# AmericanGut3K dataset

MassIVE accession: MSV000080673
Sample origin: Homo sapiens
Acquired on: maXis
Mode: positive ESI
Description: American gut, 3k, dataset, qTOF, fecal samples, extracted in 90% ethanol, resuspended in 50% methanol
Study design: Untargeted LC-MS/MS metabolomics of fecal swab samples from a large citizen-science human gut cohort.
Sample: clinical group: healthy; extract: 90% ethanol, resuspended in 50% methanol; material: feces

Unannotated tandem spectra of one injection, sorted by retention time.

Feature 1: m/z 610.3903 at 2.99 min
87.044; 2.63
89.059; 26.12
133.085; 28.54
177.111; 11.41
221.138; 3.54
591.358; 43.29
592.362; 12.67
593.361; 2.47
608.385; 100.00
610.391; 6.15

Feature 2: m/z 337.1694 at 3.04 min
89.060; 15.54
133.085; 8.29
144.078; 7.57
166.089; 7.57
188.103; 8.51
207.052; 4.79
251.080; 7.01
315.158; 8.81
329.185; 7.28
337.169; 100.00

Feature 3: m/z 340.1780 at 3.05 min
89.058; 2.05
90.061; 0.94
133.086; 1.28
188.102; 0.88
316.162; 1.02
337.171; 0.61
337.668; 0.87
338.173; 4.58
338.675; 1.42
340.178; 100.00

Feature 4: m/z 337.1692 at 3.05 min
89.060; 17.03
133.084; 7.82
144.076; 9.44
163.027; 3.81
166.090; 9.74
188.101; 5.08
233.073; 4.11
315.154; 5.43
329.185; 6.92
337.169; 100.00

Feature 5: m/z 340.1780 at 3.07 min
89.060; 3.07
131.075; 1.27
164.071; 1.44
166.089; 1.55
182.082; 1.30
188.103; 1.33
211.046; 1.85
327.188; 1.36
338.173; 4.12
340.178; 100.00

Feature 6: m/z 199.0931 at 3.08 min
148.974; 8.15
155.974; 5.44
170.001; 4.83
174.985; 7.25
177.953; 6.95
180.114; 8.15
181.070; 6.65
188.128; 10.27
199.092; 100.00

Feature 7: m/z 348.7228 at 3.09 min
89.059; 100.00
124.081; 15.37
133.085; 85.35
144.077; 14.95
155.097; 24.43
166.088; 18.44
177.111; 61.67
188.103; 15.08
199.125; 14.95
221.138; 22.23

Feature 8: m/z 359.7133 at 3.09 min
89.059; 100.00
133.085; 62.29
144.076; 40.10
166.089; 50.29
177.112; 34.74
188.103; 44.61
210.116; 30.80
251.079; 20.78
337.168; 15.65
351.199; 34.78

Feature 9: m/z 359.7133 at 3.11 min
89.059; 100.00
133.085; 68.10
144.077; 33.90
166.089; 48.93
177.111; 26.61
188.102; 44.39
210.115; 26.47
251.079; 14.23
277.094; 14.64
351.201; 25.39

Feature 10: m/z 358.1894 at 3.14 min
89.058; 100.00
133.083; 71.48
144.076; 43.46
166.092; 37.52
177.111; 34.20
188.103; 41.80
210.116; 28.52
340.211; 33.96
340.711; 35.86
351.198; 21.85

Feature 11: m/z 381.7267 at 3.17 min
89.059; 100.00
133.085; 77.10
144.077; 42.63
166.089; 38.36
177.111; 40.42
188.103; 46.25
210.117; 34.56
232.127; 18.03
373.213; 52.59
373.719; 19.88

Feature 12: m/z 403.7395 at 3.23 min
89.059; 96.95
133.085; 100.00
144.077; 36.51
166.090; 50.22
177.112; 47.39
188.103; 45.61
210.116; 30.22
232.130; 23.33
384.235; 17.68
395.227; 53.70

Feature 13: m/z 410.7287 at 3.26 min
89.060; 100.00
131.069; 25.76
133.084; 36.35
177.112; 47.58
195.091; 21.22
199.123; 20.30
210.114; 26.66
221.147; 23.33
335.103; 20.00
409.147; 22.73

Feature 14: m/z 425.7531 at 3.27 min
89.059; 100.00
133.085; 79.59
144.076; 21.48
166.090; 37.84
177.111; 37.16
188.102; 48.14
210.116; 34.91
232.129; 27.64
417.241; 69.68
417.743; 26.54

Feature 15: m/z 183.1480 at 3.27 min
81.071; 5.54
97.969; 8.08
113.964; 15.25
122.099; 6.23
140.101; 13.39
149.983; 5.77
156.139; 100.00
159.968; 17.32
165.129; 5.54
183.152; 81.54

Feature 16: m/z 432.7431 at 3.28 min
87.045; 52.72
89.059; 75.44
103.038; 76.36
133.083; 54.55
144.073; 56.35
188.102; 72.69
195.089; 58.19
261.130; 64.54
424.233; 100.00
425.227; 78.19

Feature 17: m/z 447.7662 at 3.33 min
89.059; 100.00
133.085; 88.43
144.077; 28.22
166.090; 36.01
177.112; 40.01
188.102; 39.77
221.137; 23.90
232.130; 24.94
439.254; 59.81
439.757; 26.51

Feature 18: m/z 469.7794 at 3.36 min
89.059; 100.00
133.085; 89.99
144.076; 20.15
166.089; 19.71
177.111; 35.13
210.117; 27.22
221.136; 18.99
458.791; 31.45
461.265; 59.57
461.765; 22.09

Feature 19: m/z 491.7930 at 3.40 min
89.060; 100.00
133.085; 83.54
144.076; 26.98
166.089; 24.49
177.112; 44.73
188.102; 37.89
210.115; 22.41
232.130; 20.78
483.277; 47.09
483.782; 32.57

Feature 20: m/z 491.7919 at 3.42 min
89.060; 100.00
133.085; 80.96
144.079; 20.96
177.113; 55.66
188.103; 37.94
210.117; 32.86
232.126; 22.79
480.800; 33.69
483.280; 52.49
483.782; 43.43

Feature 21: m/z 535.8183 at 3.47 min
89.059; 87.40
133.085; 100.00
177.111; 54.25
210.116; 29.27
221.138; 26.22
232.127; 28.88
524.832; 33.40
527.305; 71.39
527.805; 29.61
535.813; 54.59

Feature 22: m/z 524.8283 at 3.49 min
89.059; 100.00
133.084; 96.78
144.077; 17.22
166.089; 29.25
177.112; 58.69
188.103; 38.70
199.125; 21.25
221.137; 25.76
232.129; 24.18
243.149; 20.65

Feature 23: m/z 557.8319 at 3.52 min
89.060; 92.87
133.085; 100.00
177.111; 58.98
210.116; 24.43
546.841; 42.26
547.340; 23.10
549.321; 69.19
549.823; 48.36
555.854; 22.33
557.830; 74.61

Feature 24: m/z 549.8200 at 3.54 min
89.059; 100.00
133.086; 86.57
166.090; 16.78
177.112; 46.68
188.104; 22.47
199.125; 17.16
210.116; 20.06
221.136; 17.75
232.132; 28.34
265.163; 13.11

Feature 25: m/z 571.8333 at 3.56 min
89.059; 65.87
133.085; 100.00
144.077; 18.26
166.089; 20.54
177.112; 58.35
188.103; 23.17
199.124; 14.58
210.116; 21.03
221.139; 25.81
571.837; 13.57

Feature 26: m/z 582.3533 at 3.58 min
89.059; 79.93
133.085; 100.00
155.098; 17.90
177.112; 57.32
199.124; 22.79
221.137; 40.45
243.152; 14.84
571.336; 15.50
579.850; 16.97
580.345; 21.45

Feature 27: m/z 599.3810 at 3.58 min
89.060; 64.89
133.085; 100.00
177.112; 36.16
221.135; 19.92
590.871; 34.91
591.376; 34.16
591.868; 17.16
593.344; 52.73
593.852; 30.59
599.382; 39.43

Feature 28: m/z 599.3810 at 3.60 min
89.060; 76.42
133.085; 100.00
177.110; 49.19
210.115; 23.14
221.136; 27.08
590.871; 40.45
591.369; 34.64
593.348; 82.08
593.845; 31.45
599.381; 54.44

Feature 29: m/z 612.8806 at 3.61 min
89.059; 86.82
133.086; 100.00
144.077; 16.55
175.097; 11.14
177.110; 46.31
221.136; 15.31
468.248; 19.09
593.329; 13.68
611.331; 42.41
612.883; 17.98

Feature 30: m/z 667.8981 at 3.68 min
89.060; 55.81
133.086; 84.13
177.111; 29.76
221.138; 30.47
656.908; 25.32
659.393; 24.49
659.880; 14.22
665.427; 45.75
665.927; 32.03
667.902; 100.00

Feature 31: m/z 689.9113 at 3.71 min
89.060; 31.59
133.085; 44.46
177.111; 16.37
232.129; 12.08
678.924; 19.98
679.421; 23.71
681.399; 30.81
687.439; 53.27
687.938; 36.67
689.912; 100.00

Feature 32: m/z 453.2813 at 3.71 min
80.055; 19.73
89.059; 100.00
102.067; 18.87
124.080; 28.52
133.084; 87.40
146.093; 12.51
155.099; 31.71
166.090; 12.83
177.110; 32.89
221.136; 20.25

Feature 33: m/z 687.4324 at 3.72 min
89.061; 51.46
133.086; 100.00
134.089; 17.82
144.077; 31.45
177.111; 33.67
254.139; 17.08
679.413; 16.59
681.400; 23.02
681.893; 23.02
687.436; 81.69

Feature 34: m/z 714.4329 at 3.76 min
89.059; 43.26
102.068; 25.76
124.080; 35.01
133.084; 100.00
177.112; 43.51
221.136; 28.76
265.163; 35.74
711.923; 38.50
712.424; 38.99
712.929; 22.75

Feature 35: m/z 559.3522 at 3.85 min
133.088; 14.54
215.127; 100.00
259.155; 11.33
523.312; 16.03
524.318; 16.80
541.323; 21.95
542.325; 10.49
557.305; 12.23
557.638; 16.74
559.348; 10.94

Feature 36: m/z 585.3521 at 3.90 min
89.060; 100.00
102.071; 25.15
124.080; 21.62
133.085; 73.19
146.093; 35.35
155.099; 25.15
166.089; 32.01
177.111; 73.19
215.126; 63.82
243.142; 28.49

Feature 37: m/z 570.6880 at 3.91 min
80.054; 17.88
89.059; 72.71
124.078; 19.06
133.087; 100.00
144.082; 19.53
166.089; 15.53
175.093; 24.00
177.112; 49.88
215.125; 23.54
221.139; 54.83

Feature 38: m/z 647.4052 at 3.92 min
89.060; 9.91
133.085; 15.82
215.127; 100.00
216.131; 9.01
259.153; 17.64
303.181; 12.59
347.207; 5.87
611.364; 6.38
629.373; 10.88
647.407; 29.93

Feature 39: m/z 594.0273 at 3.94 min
89.061; 100.00
102.067; 21.63
124.080; 24.84
133.085; 66.36
155.099; 25.90
168.108; 20.13
177.112; 75.78
199.125; 36.40
221.137; 60.16
300.190; 16.92

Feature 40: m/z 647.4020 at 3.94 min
89.060; 16.54
133.084; 21.59
177.116; 8.78
215.128; 100.00
216.132; 17.93
259.154; 15.66
303.182; 16.47
611.363; 9.30
629.367; 12.30
647.409; 23.57

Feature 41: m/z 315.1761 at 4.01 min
89.059; 5.61
132.081; 7.31
173.013; 6.29
241.100; 8.33
246.135; 6.46
257.124; 6.97
289.137; 6.46
297.956; 5.78
313.232; 10.38
315.176; 100.00

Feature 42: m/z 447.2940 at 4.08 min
89.057; 4.75
128.073; 5.71
188.099; 4.81
403.155; 5.01
428.313; 55.08
429.119; 7.38
429.322; 17.71
430.329; 20.80
431.341; 4.68
447.293; 100.00

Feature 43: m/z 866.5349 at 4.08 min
89.059; 23.77
133.085; 10.93
215.127; 100.00
259.152; 18.03
347.204; 13.94
445.252; 11.20
626.367; 11.47
719.386; 11.47
864.521; 12.29
866.538; 66.11

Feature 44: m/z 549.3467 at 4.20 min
221.136; 7.02
229.131; 9.25
283.146; 6.86
299.173; 66.65
300.181; 100.00
301.184; 19.62
424.269; 11.48
425.263; 17.54
547.334; 26.78
549.341; 99.02

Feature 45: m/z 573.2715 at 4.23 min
89.060; 13.60
133.080; 16.63
166.092; 14.86
265.136; 15.11
418.183; 12.84
432.193; 30.22
433.199; 23.43
434.204; 24.68
571.240; 26.20
573.270; 100.00

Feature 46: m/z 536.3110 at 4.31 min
89.060; 5.06
124.078; 5.79
133.101; 4.44
147.111; 6.66
297.175; 5.06
353.159; 4.19
447.252; 5.18
533.308; 8.26
534.215; 5.30
536.313; 100.00

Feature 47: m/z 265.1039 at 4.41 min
118.055; 6.52
132.987; 5.37
135.005; 6.14
157.051; 7.29
173.152; 5.37
234.074; 8.45
241.123; 6.52
249.195; 8.64
263.241; 18.62
265.103; 100.00

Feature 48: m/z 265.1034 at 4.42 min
93.068; 5.92
187.135; 7.61
193.083; 6.13
215.222; 6.34
216.084; 6.98
221.025; 5.92
233.126; 6.98
235.030; 7.19
263.237; 7.19
265.104; 100.00

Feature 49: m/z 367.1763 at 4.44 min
107.086; 53.41
199.124; 36.37
225.148; 39.78
243.187; 48.85
258.124; 43.19
293.947; 37.50
294.999; 38.63
304.227; 40.91
307.149; 100.00
321.124; 39.78

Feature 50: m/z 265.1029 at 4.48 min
87.045; 5.18
100.040; 11.49
137.048; 4.73
147.119; 4.50
195.113; 4.96
219.029; 5.18
231.112; 6.98
247.135; 4.73
263.161; 7.21
265.103; 100.00

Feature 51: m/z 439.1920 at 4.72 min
112.073; 12.73
136.886; 15.83
164.087; 10.56
187.110; 14.28
203.179; 13.66
319.150; 11.49
379.169; 20.50
380.188; 17.40
437.268; 12.42
439.194; 100.00

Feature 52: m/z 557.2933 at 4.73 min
117.092; 10.96
131.069; 13.60
175.129; 10.09
219.119; 9.21
305.247; 8.33
372.258; 8.77
541.396; 16.44
542.401; 12.50
555.236; 15.58
557.288; 100.00

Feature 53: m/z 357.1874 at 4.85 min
83.051; 3.70
96.996; 5.29
147.050; 4.66
181.119; 3.92
204.182; 3.49
233.115; 5.40
244.216; 3.60
313.164; 6.24
355.184; 4.55
357.185; 100.00

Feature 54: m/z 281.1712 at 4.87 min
111.115; 7.75
149.124; 13.50
173.126; 7.25
221.197; 8.75
241.146; 8.50
243.054; 8.75
245.140; 9.75
263.165; 11.75
270.150; 8.50
281.172; 100.00

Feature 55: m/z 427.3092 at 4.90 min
89.059; 2.51
133.086; 2.66
171.137; 100.00
172.140; 12.59
177.111; 1.14
409.278; 15.69
410.283; 2.82
427.308; 1.91

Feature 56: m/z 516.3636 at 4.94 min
89.060; 4.62
133.086; 5.30
171.137; 100.00
172.141; 10.50
177.110; 2.12
303.217; 1.11
497.332; 20.89
498.335; 4.88
514.358; 24.85
516.365; 1.91

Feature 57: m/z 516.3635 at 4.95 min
89.059; 3.32
133.085; 4.44
171.137; 100.00
172.140; 10.82
177.112; 2.84
303.216; 1.79
497.332; 28.05
498.336; 6.82
514.358; 33.74
516.365; 2.40

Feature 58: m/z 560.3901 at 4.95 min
89.059; 4.55
133.085; 5.02
171.137; 100.00
172.141; 10.25
177.111; 2.53
303.217; 1.67
541.358; 17.46
542.361; 4.69
558.385; 37.82
560.389; 2.37

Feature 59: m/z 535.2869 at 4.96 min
159.118; 4.01
171.135; 20.15
207.177; 3.93
357.263; 3.84
363.164; 6.57
431.270; 4.10
439.260; 3.93
533.238; 4.01
533.294; 100.00
535.290; 83.59

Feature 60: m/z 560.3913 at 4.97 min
89.060; 5.50
133.085; 5.64
171.137; 100.00
172.140; 11.96
177.111; 3.59
303.215; 2.12
541.358; 25.78
542.361; 7.22
558.385; 56.84
560.392; 3.98

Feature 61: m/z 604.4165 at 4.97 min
89.059; 5.85
133.085; 6.05
171.137; 100.00
172.141; 12.18
177.111; 2.58
463.254; 1.55
585.384; 16.67
586.389; 5.08
602.411; 50.29
604.416; 3.54

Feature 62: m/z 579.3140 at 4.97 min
113.133; 4.63
133.087; 4.88
171.134; 8.57
337.209; 4.37
367.256; 4.20
401.281; 4.71
407.188; 5.83
483.298; 8.40
577.315; 82.86
579.312; 100.00

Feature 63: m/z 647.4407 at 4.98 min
89.059; 7.24
133.086; 6.70
171.137; 100.00
172.140; 10.04
177.110; 2.82
215.162; 1.76
303.218; 1.88
629.410; 19.07
630.417; 6.63
647.441; 30.22

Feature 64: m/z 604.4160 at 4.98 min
89.059; 5.57
133.086; 6.09
171.137; 100.00
172.140; 11.15
177.112; 3.55
303.215; 2.07
585.385; 17.35
586.387; 4.64
602.411; 58.54
604.418; 4.28

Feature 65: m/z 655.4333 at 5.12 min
98.984; 9.12
147.116; 7.62
325.252; 52.98
326.255; 13.65
353.246; 20.42
371.257; 100.00
372.261; 24.60
389.269; 52.49
390.271; 13.38
655.434; 18.46

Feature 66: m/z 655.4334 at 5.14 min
98.983; 10.66
147.116; 13.26
325.252; 52.83
326.258; 9.05
353.247; 15.66
371.257; 100.00
372.259; 29.20
389.267; 64.16
390.272; 13.13
655.432; 20.24

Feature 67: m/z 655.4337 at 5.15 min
98.984; 11.08
325.252; 47.19
326.256; 10.48
335.236; 10.20
353.249; 14.40
371.259; 100.00
372.260; 31.25
389.267; 61.33
390.268; 13.23
655.435; 17.64

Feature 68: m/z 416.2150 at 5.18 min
91.054; 2.44
103.055; 2.55
115.057; 3.06
119.085; 100.00
120.088; 12.08
133.102; 2.47
135.079; 17.03
373.271; 2.91
399.324; 2.29
414.332; 2.80

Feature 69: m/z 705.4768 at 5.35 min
147.119; 3.52
195.136; 4.63
235.165; 4.60
247.164; 4.73
261.189; 3.23
275.201; 3.42
339.268; 10.47
357.278; 100.00
358.282; 24.13
375.292; 5.23

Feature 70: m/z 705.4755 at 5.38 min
261.187; 6.35
337.253; 21.44
338.254; 9.35
355.262; 66.41
356.267; 28.25
357.278; 100.00
358.285; 26.27
373.275; 76.42
374.275; 20.47
375.286; 10.19

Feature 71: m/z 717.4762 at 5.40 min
247.171; 8.36
319.240; 6.01
337.250; 29.74
338.255; 11.80
355.262; 100.00
356.265; 30.37
357.277; 33.91
373.272; 83.11
374.277; 20.75
375.281; 8.87

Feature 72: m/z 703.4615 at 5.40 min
199.148; 7.24
213.161; 11.94
225.161; 9.28
337.253; 36.08
355.261; 100.00
356.270; 23.71
357.278; 42.09
358.281; 12.68
373.274; 93.12
374.277; 26.29

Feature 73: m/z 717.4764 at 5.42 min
197.127; 8.68
247.162; 9.69
283.203; 9.18
337.253; 45.53
355.264; 100.00
356.265; 25.15
357.279; 26.29
373.274; 95.61
374.274; 34.72
405.160; 8.05

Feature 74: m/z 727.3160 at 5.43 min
197.129; 11.66
225.164; 17.15
285.178; 15.37
413.269; 11.38
607.271; 16.32
665.312; 17.15
667.301; 39.38
668.292; 10.02
725.336; 73.68
727.314; 100.00

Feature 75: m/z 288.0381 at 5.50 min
83.086; 7.86
155.143; 7.32
170.919; 7.04
175.173; 9.75
180.110; 9.22
234.104; 8.13
240.262; 8.13
246.991; 8.40
248.000; 7.59
288.038; 100.00

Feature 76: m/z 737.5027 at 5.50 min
118.086; 6.37
198.143; 5.52
297.189; 5.84
298.184; 5.94
379.196; 6.26
657.315; 5.10
734.347; 7.43
735.335; 4.78
735.492; 6.05
737.505; 100.00

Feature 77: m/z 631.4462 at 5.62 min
89.059; 4.15
133.086; 6.48
177.112; 2.88
199.169; 100.00
200.172; 11.88
331.244; 1.33
613.417; 17.37
614.420; 6.48
615.419; 1.19
631.448; 25.32

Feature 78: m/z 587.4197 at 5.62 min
89.060; 4.07
133.086; 4.86
177.113; 1.86
199.168; 100.00
200.172; 15.09
201.173; 1.35
419.219; 1.09
569.389; 11.52
570.395; 5.02
587.418; 13.33

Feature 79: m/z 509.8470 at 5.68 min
89.059; 33.54
102.072; 16.35
124.079; 18.08
133.085; 40.31
177.112; 43.14
199.123; 17.43
429.316; 47.49
468.299; 100.00
468.811; 42.92
507.263; 20.70

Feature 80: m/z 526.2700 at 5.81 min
147.115; 22.57
203.179; 45.80
345.203; 46.65
405.225; 69.36
406.227; 19.46
463.266; 15.57
465.245; 83.51
466.249; 20.03
523.290; 20.45
526.271; 100.00

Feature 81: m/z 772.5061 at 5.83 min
117.090; 55.32
133.087; 24.51
171.136; 61.52
175.129; 22.25
215.126; 67.97
233.172; 24.06
693.475; 100.00
694.486; 32.64
769.404; 23.91
772.510; 65.28

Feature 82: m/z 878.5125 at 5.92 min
89.061; 2.59
133.085; 3.46
760.544; 2.54
777.576; 5.37
781.400; 1.79
781.528; 100.00
782.534; 35.35
783.531; 13.73
784.536; 1.82
803.567; 3.19

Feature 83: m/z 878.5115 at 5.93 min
89.060; 1.76
133.086; 4.01
177.113; 1.91
480.306; 2.25
763.522; 4.08
777.580; 2.63
781.530; 100.00
782.534; 35.47
783.538; 7.50
803.603; 2.09

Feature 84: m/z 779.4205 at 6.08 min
89.060; 18.15
133.087; 18.15
659.476; 12.26
663.342; 14.83
677.469; 13.50
678.478; 18.82
679.486; 11.50
721.381; 22.34
776.440; 11.41
779.420; 100.00

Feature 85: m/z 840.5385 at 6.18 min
133.085; 1.60
227.199; 3.42
228.204; 2.06
639.360; 1.98
836.581; 2.91
837.507; 6.80
838.005; 5.02
838.505; 2.53
840.538; 100.00

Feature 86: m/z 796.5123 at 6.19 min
89.060; 1.67
133.086; 1.76
227.200; 2.07
228.203; 1.66
595.329; 2.12
792.557; 2.38
793.478; 4.05
793.981; 3.76
794.479; 1.74
796.512; 100.00

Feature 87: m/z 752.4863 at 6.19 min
89.059; 2.54
133.085; 2.92
177.113; 1.76
221.138; 1.69
227.200; 2.54
551.303; 3.50
749.451; 5.39
749.953; 4.15
750.454; 2.39
752.485; 100.00

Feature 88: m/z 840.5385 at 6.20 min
89.060; 1.51
133.085; 1.31
227.200; 3.77
228.204; 2.73
639.357; 2.11
836.586; 2.16
837.502; 2.35
837.586; 1.27
838.003; 2.47
840.538; 100.00

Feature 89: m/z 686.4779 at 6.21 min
89.059; 6.05
133.085; 7.73
177.111; 4.59
221.137; 1.95
227.200; 100.00
228.203; 14.59
229.206; 1.38
271.227; 1.18
359.279; 2.64
686.477; 4.85

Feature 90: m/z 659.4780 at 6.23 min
89.059; 5.41
133.085; 6.88
177.112; 3.34
227.200; 100.00
228.203; 14.99
229.206; 1.79
463.252; 2.06
641.447; 10.33
642.452; 3.47
659.477; 16.65

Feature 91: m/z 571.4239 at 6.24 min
89.060; 4.23
133.085; 5.50
177.111; 3.71
221.137; 1.38
227.200; 100.00
228.203; 14.56
229.205; 1.75
553.395; 20.29
554.398; 6.96
571.424; 13.33

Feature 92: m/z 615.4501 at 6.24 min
89.060; 5.26
133.085; 5.48
177.111; 2.62
227.200; 100.00
228.203; 15.98
229.206; 1.52
419.226; 1.86
597.422; 14.09
598.424; 5.39
615.451; 15.01

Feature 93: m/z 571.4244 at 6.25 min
89.060; 4.17
133.085; 4.59
177.111; 2.43
221.138; 1.04
227.200; 100.00
228.203; 16.31
229.206; 1.68
553.394; 13.61
554.398; 4.54
571.424; 9.20

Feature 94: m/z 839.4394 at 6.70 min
479.310; 6.40
597.374; 4.15
599.358; 8.99
659.379; 10.55
719.395; 5.64
777.439; 4.77
779.409; 9.61
780.423; 6.26
837.464; 30.30
839.443; 100.00

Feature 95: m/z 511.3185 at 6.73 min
89.060; 10.85
133.084; 12.40
227.199; 29.74
228.205; 10.67
255.230; 100.00
256.232; 17.35
500.330; 5.91
508.307; 5.18
509.336; 4.85
511.318; 99.85

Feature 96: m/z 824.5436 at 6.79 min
255.231; 2.44
256.234; 2.11
595.330; 1.90
820.588; 2.66
824.543; 100.00

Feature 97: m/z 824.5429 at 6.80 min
255.230; 2.95
256.235; 2.12
595.332; 2.68
820.590; 2.47
824.543; 100.00

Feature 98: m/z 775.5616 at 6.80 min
89.060; 5.74
133.085; 7.42
177.111; 2.41
255.231; 100.00
256.235; 16.53
257.236; 2.01
551.307; 2.10
757.533; 4.41
758.541; 1.63
775.560; 18.23

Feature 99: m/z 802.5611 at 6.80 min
89.059; 6.46
133.085; 9.30
177.111; 5.58
221.138; 1.80
255.231; 100.00
256.234; 17.93
257.237; 1.89
309.192; 1.62
387.309; 2.61
802.559; 8.58

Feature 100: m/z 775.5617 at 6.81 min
89.059; 5.11
133.086; 6.20
177.111; 2.92
255.231; 100.00
256.234; 16.66
257.238; 1.56
551.301; 2.14
757.532; 10.16
758.532; 4.09
775.562; 39.70
